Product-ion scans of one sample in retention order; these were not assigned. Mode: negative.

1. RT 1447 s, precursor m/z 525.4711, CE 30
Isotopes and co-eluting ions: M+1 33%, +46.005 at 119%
strong (>30%): 91.021 509.440
medium (5-30%): 59.013 62.019 74.990 93.000 96.888 126.902 287.142 305.072 448.409 525.477

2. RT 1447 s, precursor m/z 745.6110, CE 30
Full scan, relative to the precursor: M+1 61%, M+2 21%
strong (>30%): 210.878 210.890 699.604
medium (5-30%): 61.987 62.024 124.143 158.975 178.887 202.250 457.738 468.401 629.241

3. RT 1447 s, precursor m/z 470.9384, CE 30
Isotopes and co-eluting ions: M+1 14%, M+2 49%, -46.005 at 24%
strong (>30%): 91.021 210.890 210.903 379.358
medium (5-30%): 61.976 93.017 361.347

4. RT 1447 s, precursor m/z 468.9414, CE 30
strong (>30%): 59.013 112.985 313.665 424.425 438.440 453.376
medium (5-30%): 115.916 397.688

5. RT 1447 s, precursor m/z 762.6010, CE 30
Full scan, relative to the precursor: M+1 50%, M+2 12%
strong (>30%): 61.987

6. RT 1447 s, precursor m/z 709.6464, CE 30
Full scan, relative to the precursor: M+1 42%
strong (>30%): 54.923 91.021 94.883 253.307 404.765 463.410

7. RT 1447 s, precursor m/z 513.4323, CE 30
strong (>30%): 91.021 93.017 421.405
medium (5-30%): 74.107 93.000 133.068 153.904 223.093 291.111 345.128 354.169 493.443

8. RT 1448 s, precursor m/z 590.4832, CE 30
strong (>30%): 61.987 69.992 93.936 101.969 112.924 128.009 148.070 177.172 203.779 213.800 216.972 369.876 372.788 389.884 424.191 449.984 584.363

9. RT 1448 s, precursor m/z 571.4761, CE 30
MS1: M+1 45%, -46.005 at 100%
strong (>30%): 91.021 213.089
medium (5-30%): 75.108 213.101 232.094 237.764 255.031 303.755 343.948 410.785 561.259

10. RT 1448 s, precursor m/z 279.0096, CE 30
strong (>30%): 128.009
medium (5-30%): 215.114 236.915 243.110
weak (<5%): 60.896 65.064 101.883 119.006 217.265

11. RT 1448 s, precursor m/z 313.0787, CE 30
strong (>30%): 91.021
medium (5-30%): 59.013 62.928 84.964 118.889 184.861 216.071 280.917

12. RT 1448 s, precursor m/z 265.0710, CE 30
strong (>30%): 61.987 96.959 112.985 128.010 129.013 209.223
medium (5-30%): 69.930 123.925 127.879 129.962 136.169 217.208

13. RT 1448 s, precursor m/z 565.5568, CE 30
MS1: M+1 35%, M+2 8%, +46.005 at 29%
strong (>30%): 59.013 565.557
medium (5-30%): 91.021 136.152 152.809 185.931 290.730 333.807 343.893 435.654 467.233 481.409 535.546

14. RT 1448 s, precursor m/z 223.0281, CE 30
strong (>30%): 223.028
weak (<5%): 62.943 121.980 139.006 155.001 162.854 162.892

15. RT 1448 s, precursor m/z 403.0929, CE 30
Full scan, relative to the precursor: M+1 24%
strong (>30%): 100.932 115.920 158.975
medium (5-30%): 57.046 64.063 270.110 361.228 381.467

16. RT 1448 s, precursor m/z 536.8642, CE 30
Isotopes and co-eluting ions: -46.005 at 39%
strong (>30%): 59.013 91.021 277.170 424.398 449.672 502.339
medium (5-30%): 175.848

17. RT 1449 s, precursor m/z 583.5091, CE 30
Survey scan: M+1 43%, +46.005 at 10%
strong (>30%): 91.021 93.017 491.484
medium (5-30%): 71.069 81.967 85.029 133.068 142.173 240.995 243.041 268.844 334.970 336.406 350.070 384.150 450.948 464.742 538.194 563.521

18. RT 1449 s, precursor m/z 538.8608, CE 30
strong (>30%): 59.013 91.021 508.519
medium (5-30%): 99.050 110.896 133.122 184.944 418.950 523.456

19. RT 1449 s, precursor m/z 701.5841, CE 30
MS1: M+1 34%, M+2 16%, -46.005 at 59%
strong (>30%): 71.937 112.985 120.033 208.185 209.837 301.949 425.715 537.595 605.193

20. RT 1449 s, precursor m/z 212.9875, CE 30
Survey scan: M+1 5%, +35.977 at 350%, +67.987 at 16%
strong (>30%): 128.009
medium (5-30%): 168.989
weak (<5%): 61.987 118.923 152.985

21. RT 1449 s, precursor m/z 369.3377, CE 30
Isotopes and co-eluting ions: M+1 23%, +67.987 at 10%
strong (>30%): 59.013 128.009 311.168 369.337
medium (5-30%): 59.063 59.961 79.096 113.052 139.151 223.261 239.055 282.176 296.236

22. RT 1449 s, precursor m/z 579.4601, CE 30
strong (>30%): 59.013 535.546
medium (5-30%): 59.892 80.109 91.021 216.097 274.063 421.777

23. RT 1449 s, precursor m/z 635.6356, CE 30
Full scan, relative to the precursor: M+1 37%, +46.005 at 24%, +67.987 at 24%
strong (>30%): 59.013 61.987 255.208 257.844 437.036 505.161 635.635
medium (5-30%): 91.021 98.081 131.961 132.972 243.866

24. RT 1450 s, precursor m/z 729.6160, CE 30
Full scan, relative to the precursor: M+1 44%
strong (>30%): 52.969 61.934 74.937 97.945 248.294 248.313 274.148 305.984 450.344 683.607 709.344

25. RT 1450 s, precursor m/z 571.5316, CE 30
strong (>30%): 91.021 202.960 259.812 343.224 357.337 480.142

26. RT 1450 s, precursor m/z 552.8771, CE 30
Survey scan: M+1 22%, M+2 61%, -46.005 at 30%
strong (>30%): 59.013 91.021 537.472
medium (5-30%): 80.029 94.991 116.933 123.128 282.028 285.757 522.536

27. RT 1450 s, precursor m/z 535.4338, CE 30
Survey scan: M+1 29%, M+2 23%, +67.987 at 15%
strong (>30%): 210.270
medium (5-30%): 54.974 55.908 59.013 68.007 75.957 163.986 210.261 246.803 273.922 285.968 387.889 404.016 437.435 467.446

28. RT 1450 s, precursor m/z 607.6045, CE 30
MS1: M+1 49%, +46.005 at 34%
strong (>30%): 59.013 91.021 210.254 607.604
medium (5-30%): 68.924 78.057 84.992 112.085 119.136 197.001 210.236 577.594

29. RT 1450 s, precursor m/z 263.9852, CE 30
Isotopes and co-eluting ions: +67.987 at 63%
strong (>30%): 128.009
weak (<5%): 61.987 195.997

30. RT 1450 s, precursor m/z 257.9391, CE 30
strong (>30%): 257.939
medium (5-30%): 128.009 213.863
weak (<5%): 135.116 171.955

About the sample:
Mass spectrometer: Thermo Q Exactive HF-X Orbitrap
Study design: Lipidomics of plasma lipoprotein fractions separated by size exclusion chromatography from transgenic mice carrying human PNPLA3 I148M or wild-type PNPLA3. The aim is to compare triglyceride abundance across VLDL fractions to assess VLDL secretion differences.
This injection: method: reversed phase C30, polarity switching; run type: pooled QC; chromatography: Reversed phase; Thermo Accucore C30 (150 x 2.1 mm, 2.6 µm); sample source: Plasma VLDL Fraction; sec fraction: QC Pool
Project: Lipidomics characterization from plasma VLDL fractions isolated from human PNPLA3 wild type and human PNPLA3(I148M) knock in mice.
